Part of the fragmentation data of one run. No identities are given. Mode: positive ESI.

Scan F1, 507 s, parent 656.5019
dominant (30-100%): 269.2508
intermediate (5-30%): 270.2542
minor (0-5%): 89.0616 / 133.0876 / 639.4761 / 656.5017

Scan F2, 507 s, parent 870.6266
dominant (30-100%): 307.2675
intermediate (5-30%): 133.0878 / 177.1148 / 308.2710 / 870.6262
minor (0-5%): 89.0615 / 289.2566 / 309.2746 / 351.2944 / 853.5991

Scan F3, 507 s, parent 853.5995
dominant (30-100%): 307.2675
intermediate (5-30%): 133.0878 / 308.2711
minor (0-5%): 89.0614 / 177.1145 / 289.2561 / 309.2755 / 351.2943

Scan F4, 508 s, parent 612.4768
dominant (30-100%): 269.2513
intermediate (5-30%): 270.2549
minor (0-5%): 133.0882

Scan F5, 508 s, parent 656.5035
dominant (30-100%): 269.2513
intermediate (5-30%): 270.2544
minor (0-5%): 89.0615 / 133.0878 / 309.2834 / 653.4290

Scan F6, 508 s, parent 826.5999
dominant (30-100%): 307.2678
intermediate (5-30%): 133.0879 / 177.1148 / 308.2711 / 826.6001
minor (0-5%): 89.0616 / 289.2570 / 309.2747 / 351.2950 / 809.5737 / 810.5773

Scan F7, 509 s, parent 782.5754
dominant (30-100%): 307.2686
intermediate (5-30%): 133.0883 / 308.2719 / 782.5757
minor (0-5%): 89.0619 / 177.1151 / 289.2576 / 309.2760 / 351.2956 / 765.5487

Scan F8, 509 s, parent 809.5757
dominant (30-100%): 307.2685
intermediate (5-30%): 133.0882 / 308.2719
minor (0-5%): 89.0618 / 177.1151 / 289.2573 / 309.2766 / 351.2956

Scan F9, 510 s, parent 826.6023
dominant (30-100%): 307.2685
intermediate (5-30%): 133.0881 / 308.2718 / 826.6008
minor (0-5%): 89.0618 / 177.1152 / 289.2569 / 309.2789 / 351.2953 / 809.5746

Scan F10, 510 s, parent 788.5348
dominant (30-100%): 788.5349
minor (0-5%): 307.2683 / 308.2717 / 309.2792

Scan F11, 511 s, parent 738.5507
dominant (30-100%): 307.2694
intermediate (5-30%): 133.0885 / 308.2728 / 738.5507
minor (0-5%): 89.0622 / 177.1156 / 309.2764 / 351.2969 / 721.5231

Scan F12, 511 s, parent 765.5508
dominant (30-100%): 307.2693
intermediate (5-30%): 133.0887 / 308.2726
minor (0-5%): 89.0622 / 177.1162 / 289.2585 / 309.2769 / 351.2964

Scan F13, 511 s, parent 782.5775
dominant (30-100%): 307.2691
intermediate (5-30%): 133.0885 / 308.2727
minor (0-5%): 89.0622 / 177.1161 / 289.2581 / 309.2809 / 351.2976 / 765.5521 / 782.5761

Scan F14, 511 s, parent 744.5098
dominant (30-100%): 744.5096
minor (0-5%): 307.2691 / 308.2733 / 309.2800

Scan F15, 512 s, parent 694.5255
dominant (30-100%): 307.2702
intermediate (5-30%): 133.0890 / 308.2736
minor (0-5%): 89.0623 / 177.1164 / 309.2771 / 351.2972 / 677.4980 / 694.5252

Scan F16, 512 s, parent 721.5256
dominant (30-100%): 307.2701
intermediate (5-30%): 133.0889 / 308.2738
minor (0-5%): 89.0624 / 177.1164 / 309.2778 / 351.2975

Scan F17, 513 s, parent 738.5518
dominant (30-100%): 307.2702
intermediate (5-30%): 133.0891 / 308.2735
minor (0-5%): 89.0630 / 177.1162 / 309.2804 / 351.2984 / 721.5250 / 738.5528

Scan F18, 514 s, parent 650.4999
dominant (30-100%): 307.2710
intermediate (5-30%): 308.2743
minor (0-5%): 89.0625 / 133.0892 / 309.2776

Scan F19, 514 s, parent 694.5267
dominant (30-100%): 307.2706
intermediate (5-30%): 133.0892 / 308.2742
minor (0-5%): 89.0625 / 177.1167 / 309.2800 / 677.5006 / 694.5262

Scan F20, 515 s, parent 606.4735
dominant (30-100%): 307.2715
intermediate (5-30%): 308.2747
minor (0-5%): 133.0896 / 309.2787

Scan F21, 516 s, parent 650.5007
dominant (30-100%): 307.2713
intermediate (5-30%): 308.2751
minor (0-5%): 89.0626 / 133.0896 / 177.1172 / 309.2799

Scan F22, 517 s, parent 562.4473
dominant (30-100%): 307.2718
intermediate (5-30%): 308.2749
minor (0-5%): 133.0895 / 309.2816

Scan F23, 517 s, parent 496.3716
dominant (30-100%): 496.3716
intermediate (5-30%): 281.1855 / 307.2718 / 481.3476
minor (0-5%): 95.0887 / 266.1609 / 267.1685 / 280.1781 / 282.1897 / 283.2715 / 292.1778 / 304.1788 / 306.1935 / 307.1993 / 344.2101 / 466.3246 / 467.3275 / 482.3517

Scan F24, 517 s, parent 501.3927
dominant (30-100%): 307.2718
intermediate (5-30%): 283.2711 / 308.2750 / 498.3775
minor (0-5%): 81.0732 / 95.0887 / 109.1043 / 284.2741 / 309.2796 / 499.3801

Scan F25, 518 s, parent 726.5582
dominant (30-100%): 295.2721
intermediate (5-30%): 133.0898 / 296.2755
minor (0-5%): 89.0630 / 177.1175 / 297.2783 / 339.2996 / 709.5306 / 726.5568

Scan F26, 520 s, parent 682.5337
dominant (30-100%): 295.2737
intermediate (5-30%): 133.0905 / 296.2772
minor (0-5%): 89.0636 / 177.1183 / 297.2802 / 309.2893 / 665.5061 / 682.5338

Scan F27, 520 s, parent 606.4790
dominant (30-100%): 307.2739
intermediate (5-30%): 133.0907 / 308.2773 / 309.2884 / 310.2928
minor (0-5%): 89.0635

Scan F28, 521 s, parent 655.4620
dominant (30-100%): 655.4616
intermediate (5-30%): 309.2889
minor (0-5%): 89.0630 / 133.0900 / 177.1180 / 307.2737 / 308.2778 / 310.2924

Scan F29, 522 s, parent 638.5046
dominant (30-100%): 295.2731
intermediate (5-30%): 296.2767 / 309.2892
minor (0-5%): 89.0634 / 133.0905 / 297.2797

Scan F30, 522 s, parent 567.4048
dominant (30-100%): 567.4057
intermediate (5-30%): 309.2887
minor (0-5%): 89.0626 / 133.0905 / 287.1564 / 307.2737 / 308.2773 / 310.2927 / 311.2958

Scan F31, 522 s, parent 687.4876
dominant (30-100%): 687.4880
intermediate (5-30%): 309.2896
minor (0-5%): 87.0469 / 89.0631 / 133.0912 / 177.1175 / 255.2409 / 256.2438 / 295.2733 / 296.2772 / 297.2809 / 307.2691 / 310.2926 / 343.2527 / 684.5151

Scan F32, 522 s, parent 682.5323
dominant (30-100%): 295.2728
intermediate (5-30%): 133.0901 / 296.2761 / 307.2736 / 308.2771 / 309.2841 / 679.4619
minor (0-5%): 89.0634 / 177.1158 / 255.2399 / 680.4628

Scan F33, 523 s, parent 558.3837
dominant (30-100%): 309.2875 / 555.4020 / 556.4052
intermediate (5-30%): 310.2909
minor (0-5%): 89.0626 / 133.0900 / 307.2712

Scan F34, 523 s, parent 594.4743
dominant (30-100%): 295.2715
intermediate (5-30%): 296.2750 / 309.2874 / 310.2908
minor (0-5%): 89.0629 / 133.0896 / 297.2781

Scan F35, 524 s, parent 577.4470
dominant (30-100%): 295.2714 / 309.2876
intermediate (5-30%): 296.2750 / 310.2914
minor (0-5%): 89.0631 / 133.0893 / 297.2771

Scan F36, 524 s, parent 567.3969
dominant (30-100%): 309.2873 / 567.4025
intermediate (5-30%): 310.2905
minor (0-5%): 89.0627 / 133.0900 / 177.1165 / 265.2602 / 311.2952

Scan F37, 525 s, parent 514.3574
dominant (30-100%): 309.2877 / 511.3755
intermediate (5-30%): 89.0628 / 133.0902 / 310.2912 / 512.3791
minor (0-5%): 99.0470 / 111.0476 / 135.1205 / 155.0746 / 311.2942

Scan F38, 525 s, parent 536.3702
dominant (30-100%): 295.2717 / 309.2877
intermediate (5-30%): 89.0630 / 133.0900 / 296.2748 / 310.2910
minor (0-5%): 99.0479 / 121.1051 / 297.2780 / 311.2944 / 533.3306 / 533.8321

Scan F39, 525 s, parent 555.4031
dominant (30-100%): 309.2876 / 555.4025
intermediate (5-30%): 310.2906
minor (0-5%): 89.0626 / 133.0904 / 177.1172 / 296.2764

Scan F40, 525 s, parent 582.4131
dominant (30-100%): 309.2877
intermediate (5-30%): 89.0631 / 133.0899 / 310.2913 / 579.3730
minor (0-5%): 177.1172 / 311.2941 / 579.8747 / 580.3757

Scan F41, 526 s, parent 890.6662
dominant (30-100%): 283.2713
intermediate (5-30%): 133.0898 / 177.1173 / 284.2749 / 890.6666
minor (0-5%): 89.0627 / 309.2885 / 327.2982

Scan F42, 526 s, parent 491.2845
dominant (30-100%): 399.2191 / 400.2221 / 476.2602
intermediate (5-30%): 309.2883 / 371.2231 / 447.2207 / 461.2363 / 475.2527 / 477.2629 / 491.2841
minor (0-5%): 295.2718 / 310.2927 / 372.2256 / 385.2021 / 398.2110 / 401.2255 / 431.2256 / 433.2057

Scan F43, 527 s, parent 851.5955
dominant (30-100%): 851.5955
intermediate (5-30%): 283.2717 / 284.2753
minor (0-5%): 89.0628 / 133.0898 / 177.1176 / 285.2781 / 309.2876 / 310.2909 / 333.2910 / 847.6435 / 848.6439

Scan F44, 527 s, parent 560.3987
dominant (30-100%): 309.2883
intermediate (5-30%): 133.0898 / 307.2729 / 310.2922 / 557.3642
minor (0-5%): 89.0630 / 121.1044 / 135.1212 / 177.1181 / 311.2952 / 393.2214 / 557.8641 / 558.3615

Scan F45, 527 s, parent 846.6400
dominant (30-100%): 283.2718
intermediate (5-30%): 133.0898 / 284.2753 / 309.2884 / 846.6394
minor (0-5%): 89.0633 / 177.1175

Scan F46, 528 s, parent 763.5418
dominant (30-100%): 763.5423
minor (0-5%): 283.2724 / 284.2759 / 285.2791

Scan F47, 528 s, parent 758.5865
dominant (30-100%): 283.2724
intermediate (5-30%): 133.0903 / 284.2760 / 758.5864
minor (0-5%): 89.0633 / 177.1177 / 741.5596

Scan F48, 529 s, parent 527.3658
dominant (30-100%): 309.2883
intermediate (5-30%): 89.0629 / 133.0902 / 310.2921 / 450.2933 / 451.2964
minor (0-5%): 95.0900 / 97.1049 / 121.1043 / 135.1201 / 177.1176 / 311.2939 / 349.1938 / 393.2217 / 420.2453 / 435.2711 / 452.2964

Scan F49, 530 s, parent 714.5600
dominant (30-100%): 283.2728
intermediate (5-30%): 133.0904 / 284.2764
minor (0-5%): 89.0633 / 177.1182 / 697.5323 / 714.5600

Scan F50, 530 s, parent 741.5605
dominant (30-100%): 283.2727
intermediate (5-30%): 133.0904 / 284.2766
minor (0-5%): 89.0636 / 177.1179

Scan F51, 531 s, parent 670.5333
dominant (30-100%): 283.2730
intermediate (5-30%): 284.2765
minor (0-5%): 133.0903 / 670.5323

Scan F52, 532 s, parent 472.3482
dominant (30-100%): 309.2894
intermediate (5-30%): 89.0628 / 133.0915 / 174.0786 / 196.0924 / 218.1051 / 283.2712 / 310.2928 / 469.3079 / 469.8087
minor (0-5%): 95.0898 / 109.1048 / 121.1042 / 205.0974 / 277.1057 / 311.2952 / 321.1319 / 470.3124

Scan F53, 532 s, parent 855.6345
dominant (30-100%): 309.2904
intermediate (5-30%): 133.0907 / 310.2936
minor (0-5%): 89.0636 / 177.1186 / 311.2962 / 335.3068 / 353.3180

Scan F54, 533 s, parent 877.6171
dominant (30-100%): 877.6177
intermediate (5-30%): 309.2901 / 310.2938
minor (0-5%): 133.0907 / 177.1189 / 311.2967 / 873.6639 / 874.6668

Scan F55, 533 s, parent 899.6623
dominant (30-100%): 309.2901
intermediate (5-30%): 133.0909 / 310.2936
minor (0-5%): 89.0634 / 177.1186 / 311.2963 / 353.3182

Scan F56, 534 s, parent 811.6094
dominant (30-100%): 309.2915 / 310.2945
intermediate (5-30%): 89.0638 / 133.0911 / 177.1190
minor (0-5%): 311.2968 / 335.3077 / 353.3193

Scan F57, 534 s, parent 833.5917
dominant (30-100%): 833.5927
intermediate (5-30%): 309.2910 / 310.2944
minor (0-5%): 133.0911 / 311.2975 / 829.6397 / 830.6426

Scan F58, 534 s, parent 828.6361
dominant (30-100%): 309.2912
intermediate (5-30%): 133.0911 / 310.2946 / 828.6364
minor (0-5%): 89.0639 / 177.1190 / 311.2971 / 353.3191 / 811.6090

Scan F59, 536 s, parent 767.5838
dominant (30-100%): 309.2923 / 310.2953
intermediate (5-30%): 89.0641 / 133.0913
minor (0-5%): 177.1194 / 311.2979 / 335.3087 / 353.3201

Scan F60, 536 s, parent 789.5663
dominant (30-100%): 789.5667
intermediate (5-30%): 309.2917 / 310.2951
minor (0-5%): 133.0916 / 311.2983

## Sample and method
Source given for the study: food metagenome
Acquired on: maXis
Extract: ethanol
Method: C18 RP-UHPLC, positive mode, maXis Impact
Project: GFOP - Food - Plate8 normalLQ
